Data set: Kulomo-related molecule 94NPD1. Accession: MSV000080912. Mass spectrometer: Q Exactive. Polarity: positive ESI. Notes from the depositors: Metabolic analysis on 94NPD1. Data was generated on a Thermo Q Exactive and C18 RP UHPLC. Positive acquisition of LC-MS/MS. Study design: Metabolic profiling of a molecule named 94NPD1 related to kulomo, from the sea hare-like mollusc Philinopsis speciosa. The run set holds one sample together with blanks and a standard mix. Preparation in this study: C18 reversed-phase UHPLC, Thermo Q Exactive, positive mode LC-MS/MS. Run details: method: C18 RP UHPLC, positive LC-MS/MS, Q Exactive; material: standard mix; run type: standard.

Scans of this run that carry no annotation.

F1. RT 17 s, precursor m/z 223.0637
<pre>
223.0635/14
201.9739/17
200.9724/100
199.9972/17
182.9619/10
178.9570/6
177.9566/62
177.0562/4
176.9813/11
174.9935/17
172.9531/5
159.9694/16
159.9462/12
156.9839/42
155.9749/96
153.9594/16
149.0241/13
147.0440/5
141.9590/15
137.9645/18
132.9589/12
131.9746/11
114.9485/11
113.9640/17
72.0449/4
57.0707/4
</pre>

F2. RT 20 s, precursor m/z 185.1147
<pre>
185.1151/22
181.9504/14
163.9649/10
163.9406/16
163.1153/14
162.9673/9
162.0074/17
161.9698/16
150.9678/6
146.9616/8
143.9969/26
139.9879/6
134.9623/8
133.9749/6
132.9670/21
132.9570/7
128.9507/12
126.0914/9
126.0551/9
125.9865/6
123.9454/13
120.9809/8
119.9753/18
118.9675/8
117.9798/40
117.9596/6
116.9720/22
116.9524/12
115.9642/17
115.9542/7
114.9564/29
105.9352/10
102.9703/21
88.9782/7
84.9599/100
55.9349/12
</pre>

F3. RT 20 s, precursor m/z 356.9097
<pre>
288.9218/27
220.9350/64
90.9768/100
</pre>

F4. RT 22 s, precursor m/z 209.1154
<pre>
209.1149/7
203.9389/5
193.1053/6
192.1020/100
186.9649/8
164.1073/23
151.0393/7
149.0599/6
98.0602/7
90.9769/10
88.9785/6
82.9452/37
80.9482/96
</pre>

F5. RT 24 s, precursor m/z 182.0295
<pre>
161.0097/5
160.0141/12
159.9695/17
159.0135/100
156.9977/6
144.9977/10
141.9588/13
131.9744/28
130.9821/14
116.9664/10
113.9639/56
90.9479/5
72.9375/8
</pre>

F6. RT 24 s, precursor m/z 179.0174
<pre>
162.0076/20
158.0172/29
157.0182/65
155.0022/6
143.9983/5
143.0026/5
129.9792/4
128.9867/7
120.9806/5
114.9709/5
111.9687/9
105.0337/100
102.9704/12
101.0033/75
98.9842/7
89.0599/4
84.9599/45
73.0287/6
</pre>

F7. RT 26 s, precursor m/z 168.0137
<pre>
146.9934/12
145.9977/13
144.9977/100
143.9992/5
141.0551/5
130.9820/40
128.0194/4
123.0807/5
120.9809/6
116.9663/8
111.0442/6
107.0858/4
102.9704/13
95.0857/5
84.9599/50
81.0701/5
</pre>

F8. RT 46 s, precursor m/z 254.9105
<pre>
254.9102/71
236.9412/12
231.9339/25
228.9132/5
226.9547/4
214.9233/8
213.9230/100
203.9386/5
201.9226/14
200.9190/7
183.9128/13
97.1014/7
55.9350/10
</pre>

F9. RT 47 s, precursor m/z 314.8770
<pre>
314.8762/100
296.8643/11
256.6767/6
152.4823/7
109.5048/6
90.7023/5
86.3324/5
83.1809/5
69.6826/5
60.9401/5
53.3461/5
</pre>

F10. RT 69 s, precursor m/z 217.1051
<pre>
217.1051/74
200.9469/5
200.9261/16
199.9973/6
198.9591/11
195.9437/16
194.9438/100
193.9476/10
176.9327/6
173.0809/12
172.9527/18
155.0706/7
141.0009/5
95.0494/10
84.9601/19
56.0500/5
</pre>

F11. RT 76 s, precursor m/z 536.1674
<pre>
359.0283/12
355.3732/8
300.0632/47
299.0615/100
281.0516/11
223.0639/11
167.0556/56
149.0455/13
91.0576/18
73.0475/10
62.9715/7
</pre>

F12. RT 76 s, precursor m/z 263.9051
<pre>
263.9050/100
95.0328/4
84.9601/7
73.9263/3
65.8939/4
57.0703/5
56.9651/3
50.0604/3
</pre>

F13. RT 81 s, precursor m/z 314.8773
<pre>
314.8761/100
296.8633/20
102.0004/4
90.3102/5
81.2664/5
62.1870/4
53.3760/3
</pre>

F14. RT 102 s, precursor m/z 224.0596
<pre>
224.0596/75
200.9717/5
187.0939/23
186.0902/100
185.0824/36
184.9693/6
177.9566/4
155.9751/8
108.0683/10
</pre>

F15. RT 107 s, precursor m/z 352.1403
<pre>
230.1402/12
193.1055/17
192.1022/100
</pre>

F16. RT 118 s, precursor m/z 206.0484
<pre>
206.0483/100
184.9696/13
170.0715/4
162.0075/5
143.9971/38
141.9786/4
125.9865/14
120.9809/7
102.9704/13
84.9600/69
</pre>

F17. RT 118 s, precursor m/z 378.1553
<pre>
378.1586/6
333.3956/4
314.8777/4
302.1371/8
289.1267/4
288.1229/8
229.1054/22
228.1025/100
188.1071/23
</pre>

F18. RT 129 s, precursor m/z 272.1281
<pre>
272.1280/100
250.9388/54
244.0966/6
232.9286/77
227.1755/7
227.0899/7
226.0867/48
222.9445/6
214.9185/7
210.9202/6
204.9333/23
199.0957/4
198.0917/37
192.9107/5
186.9236/3
176.9390/7
158.9282/5
84.9600/26
</pre>

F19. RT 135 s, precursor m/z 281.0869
<pre>
281.0870/98
214.1170/9
213.1136/7
207.0431/9
206.0392/100
205.0472/62
204.0441/56
158.0070/44
157.0152/25
156.0115/25
125.0908/30
124.0871/80
122.0714/5
109.0479/15
108.0445/37
93.0528/8
92.0496/20
</pre>

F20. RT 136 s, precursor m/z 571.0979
<pre>
302.0755/16
301.0728/100
293.0137/16
</pre>

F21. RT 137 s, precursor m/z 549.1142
<pre>
280.0936/15
279.0909/100
204.0440/42
156.0115/16
124.0870/16
108.0445/5
</pre>

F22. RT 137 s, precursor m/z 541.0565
<pre>
273.0274/5
272.0341/8
271.0318/62
157.0151/7
156.0116/100
108.0445/14
92.0495/6
</pre>

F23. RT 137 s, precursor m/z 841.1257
<pre>
302.0755/15
301.0727/100
294.0160/4
293.0135/36
</pre>

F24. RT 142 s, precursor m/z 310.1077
<pre>
310.1067/100
293.0146/5
288.9295/4
286.9263/3
283.0771/3
282.0762/29
271.0325/13
239.0904/3
238.0866/18
217.1360/3
214.1216/3
156.0116/13
118.1264/3
83.8812/3
64.8927/3
</pre>

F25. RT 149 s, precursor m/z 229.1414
<pre>
229.1421/100
193.9064/4
184.9605/8
176.2173/4
167.1056/4
166.0009/5
163.9399/5
155.0697/6
151.1124/5
147.1165/5
125.0963/4
111.0810/5
109.1015/6
105.0699/4
101.0603/4
88.9798/4
83.0214/4
81.0703/4
79.8998/4
72.9090/4
63.9131/4
57.0706/4
</pre>

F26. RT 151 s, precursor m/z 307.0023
<pre>
307.0024/100
213.9445/1
</pre>

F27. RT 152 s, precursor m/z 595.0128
<pre>
310.9962/13
310.0022/25
308.9996/100
308.0056/15
307.0027/21
</pre>

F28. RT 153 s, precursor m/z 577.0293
<pre>
308.9994/13
308.0050/7
307.0025/45
295.0099/5
294.0158/12
293.0138/100
</pre>

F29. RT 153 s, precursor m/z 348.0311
<pre>
308.9992/35
308.0051/18
307.0024/100
</pre>

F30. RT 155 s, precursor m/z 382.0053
<pre>
379.0005/5
377.0016/23
360.9864/41
359.9921/19
358.9898/100
340.9792/7
206.1186/25
100.1119/17
</pre>

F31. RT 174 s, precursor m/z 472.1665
<pre>
472.1658/100
353.1871/4
286.1326/9
269.1283/6
254.1420/5
253.1345/9
226.1465/8
225.1383/6
182.8562/4
162.0918/5
117.9977/7
69.9166/3
62.0595/4
58.9611/4
</pre>

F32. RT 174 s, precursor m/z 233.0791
<pre>
233.0787/100
217.1064/3
209.1859/3
204.9356/3
193.9294/4
193.1314/5
186.1851/6
176.9383/3
152.9478/3
132.1016/3
113.9638/3
88.0216/6
84.9601/6
83.0853/3
81.0704/3
58.9610/2
57.0703/3
</pre>

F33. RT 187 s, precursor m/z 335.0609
<pre>
335.0604/100
334.0656/96
</pre>

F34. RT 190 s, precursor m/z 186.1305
<pre>
181.9505/6
181.1253/6
164.1174/13
163.9408/14
163.1151/100
163.0016/10
146.9614/6
145.1046/20
135.0079/6
128.9509/6
124.0869/5
123.9456/6
123.1169/4
123.0806/6
121.0681/4
119.9752/5
107.0527/12
105.9349/6
102.9705/7
95.0161/29
93.0368/45
88.0217/11
84.9599/34
83.0858/6
81.0700/4
81.0007/8
79.0213/47
77.0056/5
75.0264/17
62.9902/5
61.0109/20
55.9350/9
</pre>

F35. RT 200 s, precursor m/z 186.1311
<pre>
181.9509/4
181.1261/6
164.9838/5
164.1176/12
163.9402/8
163.1152/100
163.0019/10
145.1047/19
135.0078/6
124.0868/4
123.9456/4
123.0805/6
121.0680/5
119.9752/4
107.0525/11
105.9347/4
102.9705/7
95.0161/27
93.0368/46
88.0218/9
84.9600/25
83.0860/6
81.0005/7
79.0213/47
77.0057/8
75.0264/14
62.9902/7
61.0109/19
55.9349/7
</pre>

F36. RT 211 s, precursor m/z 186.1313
<pre>
186.1309/4
181.9517/6
181.1262/5
164.9837/4
164.1177/14
163.9407/7
163.1150/100
163.0023/8
145.1045/26
135.0079/6
123.9457/5
121.0680/5
107.0525/13
102.9702/7
96.9952/5
95.0159/29
93.0368/50
88.0217/10
84.9599/25
83.0857/7
81.0005/7
79.0213/45
77.0056/8
75.0264/15
62.9902/8
61.0109/21
55.9350/5
</pre>

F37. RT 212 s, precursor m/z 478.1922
<pre>
478.1915/100
323.1387/22
293.1622/21
292.1563/98
291.1494/25
277.1330/17
200.1072/9
184.7865/5
</pre>

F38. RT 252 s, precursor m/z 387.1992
<pre>
387.1986/100
341.1946/15
298.1071/12
297.2040/3
257.3210/3
126.9089/3
97.9018/3
</pre>

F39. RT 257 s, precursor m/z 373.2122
<pre>
300.1226/16
287.1100/10
286.1068/37
269.1006/11
268.0970/80
74.0968/100
</pre>

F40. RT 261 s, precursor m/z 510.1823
<pre>
510.1821/97
324.1475/17
323.1385/35
293.1615/31
292.1569/100
291.1479/35
277.1341/10
234.9248/4
202.1232/4
200.1082/8
174.0924/5
131.9380/5
</pre>
